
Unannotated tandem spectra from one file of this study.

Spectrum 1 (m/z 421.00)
peak 371.0000 / 6
peak 311.0000 / 100
peak 236.0000 / 3
peak 193.0000 / 4
